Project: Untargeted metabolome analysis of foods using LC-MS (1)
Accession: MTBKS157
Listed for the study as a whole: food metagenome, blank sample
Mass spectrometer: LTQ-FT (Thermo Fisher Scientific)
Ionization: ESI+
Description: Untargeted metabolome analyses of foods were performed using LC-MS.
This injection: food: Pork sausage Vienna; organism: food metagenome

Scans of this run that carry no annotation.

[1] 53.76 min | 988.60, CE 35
#Peak m/z,norm. int.
706.3248,0.109
720.7889,0.220
783.7603,0.435
897.2101,0.198
943.3201,0.337
948.7449,0.165
956.1461,0.190
956.8777,1.000
962.0995,0.334
971.9597,0.276

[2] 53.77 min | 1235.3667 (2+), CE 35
#Peak m/z,norm. int.
1900.9418,0.065
1914.3147,0.068
1917.6947,0.038
1939.2682,0.077
1946.6146,0.036
1976.0958,0.194
1977.1179,1.000
1981.1990,0.151
1991.5002,0.022
1992.3278,0.017

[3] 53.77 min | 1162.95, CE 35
#Peak m/z,norm. int.
516.0419,0.141
824.9448,0.330
838.7914,0.242
862.6499,0.236
1135.2395,1.000

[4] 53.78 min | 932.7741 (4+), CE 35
#Peak m/z,norm. int.
983.4257,0.128
1080.7688,0.111
1089.9758,0.118
1125.0718,0.145
1859.8531,0.175
1899.9884,0.220
1918.0824,0.178
1937.4589,0.096
1981.0975,1.000
1991.1823,0.717

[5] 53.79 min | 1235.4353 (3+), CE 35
#Peak m/z,norm. int.
1457.8202,0.256
1797.2284,1.000
1878.3539,0.325
1931.4393,0.343
1960.2244,0.866
1962.0706,0.472
1982.1033,0.483
1987.4436,0.294
1989.7278,0.247
1995.1530,0.384

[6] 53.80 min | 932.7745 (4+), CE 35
#Peak m/z,norm. int.
833.5899,0.420
912.5868,0.401
918.4333,0.449
983.0297,0.696
1080.8582,0.477
1081.7787,0.446
1089.6211,0.695
1090.3392,0.462
1124.9651,1.000
1125.9324,0.799

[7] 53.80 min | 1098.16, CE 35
#Peak m/z,norm. int.
386.3290,0.191
715.9490,0.136
756.4989,0.341
1054.0242,0.190
1084.7007,1.000

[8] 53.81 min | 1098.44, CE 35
#Peak m/z,norm. int.
337.2706,0.124
626.5284,0.182
932.8721,0.672
945.6289,0.153
955.7109,0.834
1061.4741,0.788
1064.9934,0.652
1080.1273,0.980
1081.5342,0.909
1085.6309,1.000

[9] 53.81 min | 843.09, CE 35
#Peak m/z,norm. int.
296.1297,0.584
525.2335,0.868
681.2122,0.412
740.2529,0.542
741.5176,0.232
785.4131,1.000
806.8565,0.794
824.7318,0.636
825.7596,0.983
833.7624,0.361

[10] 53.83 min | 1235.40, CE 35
#Peak m/z,norm. int.
349.6578,0.557
383.3042,0.184
490.4648,0.868
731.0060,0.544
768.3913,0.279
783.6463,1.000
992.0486,0.368
1025.5623,0.277
1098.4800,0.362

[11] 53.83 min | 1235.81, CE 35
#Peak m/z,norm. int.
443.0560,0.122
559.4321,0.136
654.0886,0.568
886.4807,0.144
1059.4695,0.793
1084.1553,0.750
1090.6827,0.302
1127.9255,1.000
1179.7444,0.218
1217.6383,0.154

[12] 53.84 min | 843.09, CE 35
#Peak m/z,norm. int.
381.2974,0.476
474.3058,0.131
644.2238,0.137
678.2217,0.299
745.3981,0.866
771.6874,1.000
788.5421,0.700
795.4343,0.393
805.1143,0.235
810.1358,0.753

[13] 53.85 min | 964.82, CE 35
#Peak m/z,norm. int.
373.2631,0.082
439.1755,0.103
475.5828,0.315
733.2133,0.222
831.8188,0.075
863.6484,0.067
869.4483,1.000
914.8592,0.186

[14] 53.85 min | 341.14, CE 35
#Peak m/z,norm. int.
136.9468,0.145
175.1975,0.036
181.2174,0.055
217.1812,0.041
225.0473,0.019
281.1577,0.019
283.0558,0.052
311.1273,0.237
319.8445,0.019
323.2476,1.000

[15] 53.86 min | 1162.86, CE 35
#Peak m/z,norm. int.
405.1874,0.165
418.1311,0.060
1116.5115,0.490
1123.3370,0.096
1145.4275,0.196
1150.9993,1.000

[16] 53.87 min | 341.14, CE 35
#Peak m/z,norm. int.
136.9832,0.076
161.1081,0.041
175.0229,0.151
178.8712,0.058
180.0698,0.037
217.0413,0.050
297.2754,0.038
305.2562,0.056
311.2022,0.443
323.1853,1.000

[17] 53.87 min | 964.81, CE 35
#Peak m/z,norm. int.
657.3551,0.736
664.9730,0.546
750.3585,0.624
771.9604,0.535
776.5858,0.682
845.9337,0.671
859.4594,0.692
899.6868,0.570
921.3982,0.608
946.5738,1.000

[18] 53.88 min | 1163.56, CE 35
#Peak m/z,norm. int.
458.9871,0.111
767.3950,0.269
773.1420,0.072
867.4763,0.232
912.3717,0.606
1003.5143,0.221
1012.7595,0.088
1070.8687,0.277
1140.3367,0.222
1146.1382,1.000

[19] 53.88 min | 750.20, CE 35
#Peak m/z,norm. int.
370.1595,0.459
430.6719,0.320
436.1747,0.311
551.2999,0.183
621.3266,0.350
683.5809,0.290
685.5665,1.000
714.2751,0.897
718.4557,0.202
730.3401,0.369

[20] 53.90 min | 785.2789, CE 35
#Peak m/z,norm. int.
450.4079,0.032
460.3237,0.117
478.2881,1.000
593.9583,0.051
672.1649,0.030
694.2697,0.035
723.7907,0.053
748.3331,0.045
766.8301,0.033
777.6421,0.029

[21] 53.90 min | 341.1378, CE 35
#Peak m/z,norm. int.
137.1380,0.121
161.0869,0.056
175.1602,0.110
217.2500,0.053
259.1454,0.021
311.2625,0.423
323.2321,1.000
324.3827,0.032
326.8645,0.019
335.1805,0.016

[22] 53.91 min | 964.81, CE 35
#Peak m/z,norm. int.
507.1068,0.515
552.2493,0.555
605.0920,0.534
639.1440,0.452
684.3564,1.000
729.0104,0.696
804.8632,0.392
868.9327,0.396
933.5643,0.775
947.4171,0.630

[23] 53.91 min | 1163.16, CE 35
#Peak m/z,norm. int.
742.5228,0.029
853.9899,0.101
896.5199,0.167
899.9078,0.059
901.5769,0.112
1072.6316,0.047
1119.7759,0.065
1124.4847,0.155
1128.1104,0.242
1150.5010,1.000

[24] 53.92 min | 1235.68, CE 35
#Peak m/z,norm. int.
825.1927,0.324
896.6476,0.689
1086.1506,0.411
1094.6763,0.121
1096.8760,0.972
1107.1132,0.505
1156.8376,1.000
1163.8088,0.227
1216.3232,0.843

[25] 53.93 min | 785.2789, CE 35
#Peak m/z,norm. int.
387.9991,0.012
398.8264,0.012
438.1837,0.025
460.2751,0.037
478.2773,1.000
594.1746,0.035
651.3558,0.017
661.1313,0.012
739.0979,0.014
754.9984,0.013

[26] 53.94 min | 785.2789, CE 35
#Peak m/z,norm. int.
460.2801,0.062
478.3484,0.403
479.2789,1.000
517.2097,0.066
569.6208,0.084
712.7501,0.107
721.2734,0.062
734.4822,0.137
739.7958,0.096
767.7063,0.070

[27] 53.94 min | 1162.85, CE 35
#Peak m/z,norm. int.
510.2216,0.052
621.4288,0.091
647.0978,0.386
813.5865,0.431
867.3594,0.178
1084.2915,0.096
1135.5739,0.478
1139.4193,1.000

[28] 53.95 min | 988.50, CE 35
#Peak m/z,norm. int.
442.0691,0.245
680.9795,0.347
689.6373,1.000
864.0046,0.318
927.9673,0.118
928.6682,0.433
939.0542,0.168
957.9688,0.949
962.5845,0.775
981.0808,0.281

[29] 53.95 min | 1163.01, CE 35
#Peak m/z,norm. int.
918.6573,0.396
1093.8003,0.252
1113.5468,1.000
1117.4045,0.045

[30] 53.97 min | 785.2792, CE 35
#Peak m/z,norm. int.
312.8511,0.017
478.2499,1.000

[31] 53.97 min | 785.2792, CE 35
#Peak m/z,norm. int.
461.3769,0.024
478.3179,0.552
479.3679,1.000
719.1977,0.083
728.3239,0.040
744.0771,0.053
750.0508,0.048
753.7982,0.029
762.7380,0.077
775.6661,0.054

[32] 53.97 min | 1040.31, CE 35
#Peak m/z,norm. int.
824.0409,0.216
996.9895,0.193
1029.4752,1.000

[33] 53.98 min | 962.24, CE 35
#Peak m/z,norm. int.
371.2302,0.196
435.1224,0.187
576.2918,1.000
657.5020,0.177
785.7591,0.141
886.4088,0.261
918.5796,0.517
930.4272,0.645
943.3623,0.204
950.7184,0.147

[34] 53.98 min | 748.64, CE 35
#Peak m/z,norm. int.
361.1995,0.170
396.4001,0.203
514.4198,0.193
535.0450,0.537
656.7785,0.229
666.5434,0.241
712.6476,0.304
716.5945,0.164
718.5300,0.099
725.7557,1.000

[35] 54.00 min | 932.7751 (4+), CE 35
#Peak m/z,norm. int.
776.4770,0.177
983.0579,0.211
1080.7316,0.339
1089.5343,0.422
1095.9851,0.252
1124.9320,0.629
1867.4670,0.217
1922.9446,0.260
1939.6190,1.000
1978.3322,0.691

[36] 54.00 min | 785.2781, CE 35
#Peak m/z,norm. int.
450.8771,0.049
460.1398,0.094
478.3104,0.793
479.4031,1.000
638.1863,0.046
642.4462,0.046
653.6354,0.047
731.7607,0.074
768.3834,0.241
772.0325,0.072

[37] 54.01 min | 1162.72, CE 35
#Peak m/z,norm. int.
545.5297,0.323
672.9564,0.216
763.0883,0.380
789.1493,0.056
932.4960,1.000
997.5861,0.100
1123.3119,0.141
1136.8148,0.073
1144.5060,0.837
1145.8306,0.437

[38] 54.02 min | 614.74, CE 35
#Peak m/z,norm. int.
359.2683,0.136
461.1021,0.423
525.3954,0.212
554.3961,0.145
579.2028,0.523
582.5274,0.193
593.6501,0.139
595.0834,0.156
596.3867,0.708
597.3492,1.000

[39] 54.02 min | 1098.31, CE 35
#Peak m/z,norm. int.
393.3423,0.206
408.7790,0.089
430.3269,1.000
598.0404,0.164
990.7469,0.676
1008.6677,0.214

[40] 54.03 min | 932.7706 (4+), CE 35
#Peak m/z,norm. int.
872.5585,0.129
1089.8954,0.105
1096.3126,0.107
1896.9293,0.321
1902.4242,0.108
1936.4930,1.000
1948.5872,0.117
1966.3900,0.120
1980.8285,0.140
1986.3280,0.469

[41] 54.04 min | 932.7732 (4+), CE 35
#Peak m/z,norm. int.
982.9056,0.564
1080.6243,0.417
1124.9695,0.535
1181.5896,0.380
1944.5168,0.396
1948.7615,0.594
1957.2004,0.667
1983.6090,0.378
1990.1007,1.000
1996.3385,0.687

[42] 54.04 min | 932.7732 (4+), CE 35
#Peak m/z,norm. int.
740.9066,0.627
982.9420,0.664
1080.6969,0.763
1081.6345,0.633
1089.5635,1.000
1095.9867,0.685
1124.7498,0.766
1125.3795,0.914
1930.2003,0.806
1980.0753,0.939

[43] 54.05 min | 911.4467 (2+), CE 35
#Peak m/z,norm. int.
731.3530,0.848
800.3345,0.384
849.4499,0.357
860.3660,0.270
891.8443,0.178
962.5536,0.440
973.5443,0.319
1091.4865,1.000
1316.6079,0.423
1771.1078,0.158

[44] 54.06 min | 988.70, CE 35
#Peak m/z,norm. int.
615.1510,0.186
738.6902,0.382
883.8125,0.254
945.1030,0.179
946.1127,0.527
956.5474,0.513
963.6420,1.000
966.2366,0.301
970.1281,0.251
971.3867,0.239

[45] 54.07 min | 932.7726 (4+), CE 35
#Peak m/z,norm. int.
741.0486,0.241
912.0592,0.242
1034.3815,0.312
1061.1865,0.230
1089.3774,0.440
1090.4551,0.313
1124.9192,1.000
1125.7358,0.282
1956.9377,0.327
1965.2942,0.248

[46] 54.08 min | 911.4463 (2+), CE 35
#Peak m/z,norm. int.
506.2440,0.153
731.4116,0.773
800.3825,0.285
849.3686,0.327
860.4002,0.359
962.5801,0.394
973.4809,0.350
1091.4265,1.000
1316.5946,0.355
1814.7581,0.479

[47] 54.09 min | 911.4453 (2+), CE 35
#Peak m/z,norm. int.
674.4374,0.382
731.3779,0.963
800.5842,0.348
860.5291,0.452
973.4659,0.662
1040.2561,0.394
1091.5171,1.000
1148.3763,0.508
1316.5262,0.627
1638.8416,0.435

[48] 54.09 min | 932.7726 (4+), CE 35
#Peak m/z,norm. int.
872.2147,0.296
982.8929,0.338
1034.0581,0.196
1080.7188,0.236
1090.2350,0.194
1124.8715,0.682
1836.3440,0.316
1872.5836,0.350
1985.9503,0.187
1995.6370,1.000

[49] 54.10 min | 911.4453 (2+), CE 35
#Peak m/z,norm. int.
731.4417,0.384
732.4985,0.374
800.8537,0.662
861.2371,0.495
861.9454,0.203
962.2314,0.343
973.5397,0.173
1091.5378,0.477
1092.5796,1.000
1317.4497,0.356

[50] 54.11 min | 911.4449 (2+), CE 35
#Peak m/z,norm. int.
506.3619,0.289
731.4266,0.686
800.4261,0.406
849.3693,0.351
860.4891,0.361
962.4670,0.365
973.5661,0.225
1091.4736,1.000
1092.2833,0.129
1316.5854,0.492

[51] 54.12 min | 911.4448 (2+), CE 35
#Peak m/z,norm. int.
731.4261,0.889
800.5342,0.803
849.4738,0.337
860.5194,0.194
893.3788,0.180
962.5749,0.239
973.6693,0.276
1091.5706,1.000
1148.3743,0.248
1316.6597,0.279

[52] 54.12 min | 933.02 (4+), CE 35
#Peak m/z,norm. int.
872.1212,0.274
1080.9570,0.266
1089.4741,0.571
1096.2272,0.328
1124.9399,0.381
1926.5950,0.527
1944.7936,1.000
1948.3381,0.260
1987.4757,0.481
1994.5295,0.433

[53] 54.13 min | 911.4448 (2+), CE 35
#Peak m/z,norm. int.
731.3547,0.837
732.4019,0.607
800.8980,0.425
849.3810,0.366
962.4620,0.406
974.4231,0.433
1091.5222,0.888
1092.5557,1.000
1316.9562,0.421
1317.6964,0.440

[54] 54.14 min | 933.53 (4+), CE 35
#Peak m/z,norm. int.
833.6704,0.459
912.1591,0.360
983.2061,0.962
1060.9282,0.357
1090.0333,0.596
1124.7183,0.545
1125.4241,0.618
1904.5001,0.348
1919.2201,0.453
1988.7672,1.000

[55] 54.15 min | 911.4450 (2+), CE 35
#Peak m/z,norm. int.
506.2084,0.243
731.5738,0.799
849.4398,0.323
860.4633,0.714
893.1912,0.247
962.5611,0.850
973.4983,0.391
1091.5242,1.000
1316.6709,0.458
1766.6678,0.353

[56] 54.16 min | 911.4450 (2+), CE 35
#Peak m/z,norm. int.
731.3845,0.896
732.4936,0.425
800.9800,0.600
860.4255,0.294
861.5087,0.292
963.4734,0.351
974.5223,0.359
1091.4209,0.783
1092.4584,1.000
1317.6484,0.737

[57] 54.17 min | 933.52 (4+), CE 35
#Peak m/z,norm. int.
912.1226,0.463
1061.0862,0.643
1089.4702,0.691
1090.5586,0.443
1096.0979,0.994
1124.8701,0.581
1240.5321,0.454
1784.8885,0.784
1931.9825,1.000
1947.3596,0.798

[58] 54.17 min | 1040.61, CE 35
#Peak m/z,norm. int.
387.2313,0.123
666.7756,1.000
685.0570,0.824
884.2921,0.606
982.2917,0.724
984.8350,0.490
994.6820,0.177
1026.0352,0.331

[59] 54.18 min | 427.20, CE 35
#Peak m/z,norm. int.
291.1680,0.194
307.1119,0.212
314.1870,1.000
355.4243,0.225
367.2086,0.341
385.1295,0.245
386.0634,0.256
409.3059,0.763
411.1695,0.333
417.9427,0.281

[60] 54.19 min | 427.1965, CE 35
#Peak m/z,norm. int.
292.8314,0.237
314.1077,0.662
341.1359,0.191
366.8168,0.217
377.4336,0.184
391.0206,0.189
404.8294,0.188
408.2660,0.437
409.3867,1.000
418.3863,0.333

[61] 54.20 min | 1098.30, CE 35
#Peak m/z,norm. int.
386.0154,0.274
605.5989,1.000
1011.4813,0.782
1012.4780,0.398

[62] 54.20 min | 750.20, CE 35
#Peak m/z,norm. int.
358.1708,0.441
363.9113,0.917
446.0872,0.347
586.1614,0.823
590.2286,1.000
591.7458,0.840
721.8033,0.523
731.5233,0.621
732.5942,0.813
740.4006,0.524

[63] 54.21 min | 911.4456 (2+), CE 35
#Peak m/z,norm. int.
731.4155,0.750
732.3510,0.909
800.8355,0.324
801.4756,0.583
963.5532,0.281
1091.7699,0.599
1092.6445,1.000
1093.4978,0.755
1317.6161,0.386
1318.5502,0.426

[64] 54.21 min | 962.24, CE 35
#Peak m/z,norm. int.
459.3524,0.610
612.0330,0.411
669.3047,0.385
691.0756,0.437
751.5270,0.577
829.7879,0.533
886.4164,0.381
911.9866,0.646
918.1910,0.857
943.7547,1.000

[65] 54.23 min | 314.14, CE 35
#Peak m/z,norm. int.
144.9704,0.039
177.0069,1.000
286.2687,0.010
295.1526,0.010
296.1356,0.043
297.1540,0.046

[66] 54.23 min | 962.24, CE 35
#Peak m/z,norm. int.
642.4933,0.196
752.4274,0.158
766.4646,0.145
854.3430,0.134
886.7154,0.397
908.5479,0.123
925.5185,0.099
928.6038,0.566
930.4511,0.260
943.9396,1.000

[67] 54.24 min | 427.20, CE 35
#Peak m/z,norm. int.
314.2757,0.570
334.3631,0.254
351.2938,0.242
367.4094,0.259
381.3512,0.310
386.0718,0.285
391.3535,0.210
397.3932,0.404
408.3597,0.288
409.2209,1.000

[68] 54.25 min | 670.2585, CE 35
#Peak m/z,norm. int.
369.1863,0.047
462.4091,0.065
463.3365,0.166
464.3587,0.055
465.4907,0.081
534.3057,1.000
638.3170,0.376
639.4487,0.808
652.5807,0.047
653.2433,0.074

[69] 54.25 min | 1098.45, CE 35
#Peak m/z,norm. int.
547.6621,0.099
736.2994,0.722
989.6364,1.000
998.1019,0.152
1061.5917,0.634

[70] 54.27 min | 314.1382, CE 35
#Peak m/z,norm. int.
116.9920,0.017
144.9724,0.068
177.0297,1.000
253.1721,0.014
283.1907,0.011
295.1607,0.014
296.3288,0.012
297.1771,0.065
298.2158,0.011
304.2352,0.015

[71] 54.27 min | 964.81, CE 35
#Peak m/z,norm. int.
638.3165,0.311
657.3755,0.583
752.1249,0.347
769.7823,0.446
789.4908,0.346
904.1183,1.000
905.3712,0.648
939.8657,0.546
946.3309,0.519
954.9993,0.311

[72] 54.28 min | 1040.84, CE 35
#Peak m/z,norm. int.
299.3549,0.140
559.4903,0.570
727.5192,0.329
893.8180,0.421
969.4681,0.316
975.5613,1.000

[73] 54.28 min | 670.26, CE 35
#Peak m/z,norm. int.
462.3943,0.245
464.4768,0.117
584.4025,0.019
610.1753,0.025
611.9715,0.017
616.3107,0.020
620.2994,0.110
634.3139,0.037
638.3437,1.000
652.3171,0.133

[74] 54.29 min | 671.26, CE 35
#Peak m/z,norm. int.
230.8843,0.069
394.2813,0.077
406.8713,0.065
462.1963,0.107
463.2510,0.172
465.3489,0.085
534.2604,1.000
638.5358,0.224
639.3819,0.737
653.1358,0.358

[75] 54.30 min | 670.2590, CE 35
#Peak m/z,norm. int.
462.3599,0.200
464.3335,0.188
556.6993,0.022
610.1569,0.037
620.2398,0.111
623.7609,0.014
634.3971,0.047
638.2862,1.000
651.7086,0.026
652.3925,0.117

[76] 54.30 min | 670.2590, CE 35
#Peak m/z,norm. int.
369.2183,0.075
463.3627,0.086
464.4583,0.065
465.3969,0.077
506.2317,0.097
534.3056,1.000
638.3205,0.422
639.3897,0.583
652.4062,0.072
653.3498,0.215

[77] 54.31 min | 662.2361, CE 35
#Peak m/z,norm. int.
193.1480,0.277
274.2344,0.216
288.1095,0.253
306.2060,0.245
322.1487,0.712
339.2825,0.141
357.0035,1.000
533.0251,0.346
537.8990,0.136
587.0928,0.250

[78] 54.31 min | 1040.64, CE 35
#Peak m/z,norm. int.
363.9616,0.390
625.8334,1.000
757.4729,0.226
996.1160,0.432

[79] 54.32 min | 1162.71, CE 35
#Peak m/z,norm. int.
373.1838,0.231
508.9734,0.107
517.4500,0.146
741.1224,0.735
804.5209,0.255
833.7279,0.308
924.0498,0.090
1025.9435,1.000
1040.2014,0.483
1115.6997,0.151

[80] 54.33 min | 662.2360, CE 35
#Peak m/z,norm. int.
193.0944,0.260
247.1222,0.082
306.0761,0.551
322.1231,0.240
339.1585,0.129
357.0352,1.000
515.9807,0.098
532.6535,0.108
586.8351,0.119
644.2123,0.701

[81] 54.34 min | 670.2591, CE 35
#Peak m/z,norm. int.
462.2390,0.173
464.3624,0.167
502.4252,0.012
560.4001,0.014
584.2249,0.016
617.7960,0.014
620.4188,0.085
634.4293,0.045
638.2418,1.000
652.3710,0.170

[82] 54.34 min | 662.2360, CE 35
#Peak m/z,norm. int.
193.0250,0.322
194.1591,0.307
306.0358,0.308
322.0642,0.690
356.9055,0.721
358.0898,0.791
582.3806,0.376
588.0108,0.340
644.4555,0.410
645.3151,1.000

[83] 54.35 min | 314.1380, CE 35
#Peak m/z,norm. int.
144.9314,0.066
176.9890,1.000
255.2704,0.018
278.8307,0.027
296.2781,0.045
297.0887,0.062
299.1552,0.028

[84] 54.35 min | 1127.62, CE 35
#Peak m/z,norm. int.
343.2855,0.038
959.5188,0.214
1012.3289,1.000
1014.7761,0.193
1114.8024,0.132

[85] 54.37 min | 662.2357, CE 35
#Peak m/z,norm. int.
193.0569,0.088
247.0597,0.101
288.1292,0.068
306.1104,0.416
322.1494,0.281
357.0811,1.000
516.2077,0.095
532.7520,0.318
587.1168,0.199
644.1920,0.591

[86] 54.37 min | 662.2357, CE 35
#Peak m/z,norm. int.
193.1022,0.212
306.1166,0.451
307.1114,0.246
322.0720,0.306
356.9764,1.000
357.9545,0.859
516.7753,0.261
533.7643,0.617
582.3555,0.296
645.3051,0.782

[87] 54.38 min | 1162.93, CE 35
#Peak m/z,norm. int.
497.3606,1.000
617.9583,0.539
619.4048,0.309
804.6855,0.438
836.6433,0.232
972.3284,0.256
1029.7943,0.245
1035.0461,0.639
1060.2908,0.525
1123.9794,0.647

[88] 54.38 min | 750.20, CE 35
#Peak m/z,norm. int.
439.0660,0.437
540.9235,0.894
604.7839,0.326
681.5374,0.420
688.3008,0.275
705.7713,0.400
717.4901,0.217
732.5964,1.000

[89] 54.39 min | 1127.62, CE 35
#Peak m/z,norm. int.
895.1971,1.000
960.8727,0.583

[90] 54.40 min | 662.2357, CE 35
#Peak m/z,norm. int.
193.0661,0.134
306.1472,0.288
307.1596,0.164
322.0960,0.260
339.1614,0.153
357.0589,0.363
358.0344,0.877
533.4136,0.191
587.9863,0.140
645.2124,1.000

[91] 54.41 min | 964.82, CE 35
#Peak m/z,norm. int.
657.2867,1.000
694.3707,0.862
766.7563,0.257
768.4161,0.213
855.3801,0.547
908.4036,0.981
918.4653,0.376
932.2081,0.370
946.3858,0.550
947.1672,0.258

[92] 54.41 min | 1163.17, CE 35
#Peak m/z,norm. int.
352.3729,0.537
879.8671,1.000
954.7919,0.374
968.5791,0.247
977.7415,0.997
1032.1394,0.341
1061.3722,0.512
1132.3649,0.938
1136.9446,0.822
1138.2762,0.227

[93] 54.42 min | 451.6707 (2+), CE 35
#Peak m/z,norm. int.
371.4315,0.671
387.2625,0.715
404.3880,0.559
411.1537,0.439
411.8647,0.291
413.1086,0.440
420.3126,1.000
435.9022,0.339
442.8558,0.633
629.4346,0.330

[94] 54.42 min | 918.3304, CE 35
#Peak m/z,norm. int.
413.1707,0.042
593.3837,0.201
611.2463,1.000
630.5538,0.142
810.4077,0.063
824.8840,0.093
838.0203,0.043
848.2939,0.079
874.5446,0.043
899.6052,0.038

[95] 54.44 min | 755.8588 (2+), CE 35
#Peak m/z,norm. int.
660.4418,0.308
675.4567,0.437
717.4540,0.706
777.8557,0.295
794.2720,0.775
818.5176,0.392
833.2702,0.465
851.4025,0.300
1159.7241,0.329
1288.4125,1.000

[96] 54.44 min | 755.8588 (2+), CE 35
#Peak m/z,norm. int.
645.1402,0.406
660.4540,0.319
673.0912,0.577
693.2679,0.474
717.3727,0.841
794.3337,1.000
833.0839,0.349
1032.3448,0.342
1288.7272,0.534
1289.5782,0.434

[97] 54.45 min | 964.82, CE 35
#Peak m/z,norm. int.
657.4057,0.922
677.1745,0.313
684.1916,0.258
700.4580,0.398
742.1663,0.344
754.5959,0.217
766.6799,0.220
812.2883,1.000
917.6653,0.219
932.6181,0.777

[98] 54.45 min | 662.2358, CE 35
#Peak m/z,norm. int.
192.9818,0.258
308.0193,0.353
324.1116,0.478
357.0908,0.637
358.0217,0.342
518.3845,0.202
589.3167,0.225
614.0998,0.207
631.9450,0.255
646.2574,1.000

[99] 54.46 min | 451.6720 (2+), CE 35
#Peak m/z,norm. int.
371.2934,0.327
387.0980,0.739
387.8150,0.228
404.2273,0.500
411.5519,0.352
413.2708,0.212
420.4659,1.000
435.8061,0.234
442.7010,0.541
629.4438,0.301

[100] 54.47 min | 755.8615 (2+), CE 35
#Peak m/z,norm. int.
635.9699,0.236
660.3759,0.278
673.4322,0.217
693.2282,0.357
717.4238,0.795
794.3387,1.000
818.3723,0.596
833.1348,0.456
913.0667,0.248
1288.4984,0.750

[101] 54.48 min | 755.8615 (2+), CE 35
#Peak m/z,norm. int.
660.3749,0.393
673.3326,0.347
675.2712,0.225
693.2672,0.327
717.4388,0.716
794.2745,1.000
795.4182,0.297
833.3333,0.430
1032.5081,0.207
1288.3527,0.310

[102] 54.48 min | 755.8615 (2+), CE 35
#Peak m/z,norm. int.
645.3444,0.501
693.2828,0.323
717.4651,0.417
718.4145,0.342
738.3395,0.403
739.2892,0.750
794.2934,0.448
795.1872,0.424
833.1893,0.446
1289.2644,1.000

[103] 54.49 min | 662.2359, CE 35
#Peak m/z,norm. int.
194.0917,0.198
306.1513,0.555
307.0921,0.227
308.0972,0.537
357.1657,0.812
358.1741,0.302
517.9739,0.243
534.8092,0.417
646.0551,1.000
653.5314,0.225

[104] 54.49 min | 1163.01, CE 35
#Peak m/z,norm. int.
367.6040,1.000

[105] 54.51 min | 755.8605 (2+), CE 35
#Peak m/z,norm. int.
644.7643,0.231
660.4229,0.270
673.4582,0.232
675.2498,0.294
717.4562,0.716
794.3725,1.000
833.3889,0.479
851.3430,0.302
1032.3171,0.232
1288.4330,0.362

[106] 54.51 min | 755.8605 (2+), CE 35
#Peak m/z,norm. int.
660.4860,0.462
675.2371,0.481
717.4107,1.000
794.3079,0.996
795.3032,0.249
818.3932,0.291
833.2047,0.563
1032.5306,0.293
1288.4449,0.697
1289.4933,0.283

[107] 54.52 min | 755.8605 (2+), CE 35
#Peak m/z,norm. int.
567.4194,0.418
653.7565,0.309
717.5411,0.366
718.4943,0.543
739.4543,1.000
794.4934,0.428
795.4526,0.580
834.3729,0.582
1033.4664,0.399
1289.3596,0.675

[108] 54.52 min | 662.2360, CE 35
#Peak m/z,norm. int.
306.0954,0.510
308.1773,0.289
324.1332,0.349
356.9929,1.000
359.2437,0.417
534.1037,0.206
535.1118,0.575
640.1304,0.227
646.3287,0.702
652.9583,0.226

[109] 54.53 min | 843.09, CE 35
#Peak m/z,norm. int.
297.9714,0.217
458.3070,0.218
693.0228,0.686
718.2383,0.390
720.6843,0.425
723.9672,0.329
744.5225,0.782
807.9659,0.233
824.8289,0.615
827.0704,1.000

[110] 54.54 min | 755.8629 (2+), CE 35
#Peak m/z,norm. int.
645.3809,0.452
673.7010,0.557
676.1826,0.419
717.4623,0.755
718.4435,0.486
739.4412,1.000
794.3336,0.706
795.3650,0.736
833.3064,0.535
1289.4279,0.776

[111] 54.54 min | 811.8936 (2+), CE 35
#Peak m/z,norm. int.
674.3808,0.147
686.8900,0.139
700.8188,0.542
731.4593,0.232
775.0969,0.266
797.3989,0.236
892.3878,1.000
949.1646,0.153
1117.3368,0.228
1400.7159,0.160

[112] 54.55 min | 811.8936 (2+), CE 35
#Peak m/z,norm. int.
506.2678,0.181
700.8198,0.643
701.5201,0.175
731.3912,0.716
732.3681,0.122
775.2486,0.149
892.3052,1.000
949.2408,0.270
1117.2197,0.274
1400.4940,0.120

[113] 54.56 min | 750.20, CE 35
#Peak m/z,norm. int.
295.1136,0.273
511.3884,0.154
519.2232,0.453
540.3832,0.286
554.4669,0.646
590.3542,0.176
602.6202,0.233
706.4783,0.194
713.4175,0.957
732.5128,1.000

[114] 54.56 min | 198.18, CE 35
#Peak m/z,norm. int.
82.9851,0.906
93.0292,0.392
96.9686,1.000
100.0121,0.499
111.0762,0.224
113.9734,0.351
151.9917,0.268
156.9281,0.212
169.9961,0.334
180.0424,0.920

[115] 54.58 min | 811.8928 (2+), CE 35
#Peak m/z,norm. int.
674.2677,0.233
700.8082,0.678
731.5014,0.512
775.1710,0.185
793.2573,0.217
799.1487,0.177
891.8514,0.153
892.5101,1.000
949.5270,0.148
1117.1390,0.450

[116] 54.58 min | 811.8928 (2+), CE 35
#Peak m/z,norm. int.
506.3538,0.115
674.2805,0.247
700.8968,0.839
731.4014,0.714
775.2997,0.199
793.1835,0.130
892.3246,1.000
893.2903,0.210
949.3408,0.457
1117.2911,0.237

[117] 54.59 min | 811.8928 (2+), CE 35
#Peak m/z,norm. int.
674.3312,0.192
701.2851,1.000
731.4154,0.557
732.3527,0.375
775.2235,0.210
892.3035,0.873
893.3649,0.518
949.2256,0.242
950.3034,0.240
1118.3954,0.210

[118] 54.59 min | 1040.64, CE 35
#Peak m/z,norm. int.
315.2647,0.155
756.3016,0.182
823.0785,0.204
841.4023,0.070
965.2385,0.252
981.3885,0.487
1001.9568,0.451
1002.9001,0.213
1022.4690,0.687
1026.8699,1.000
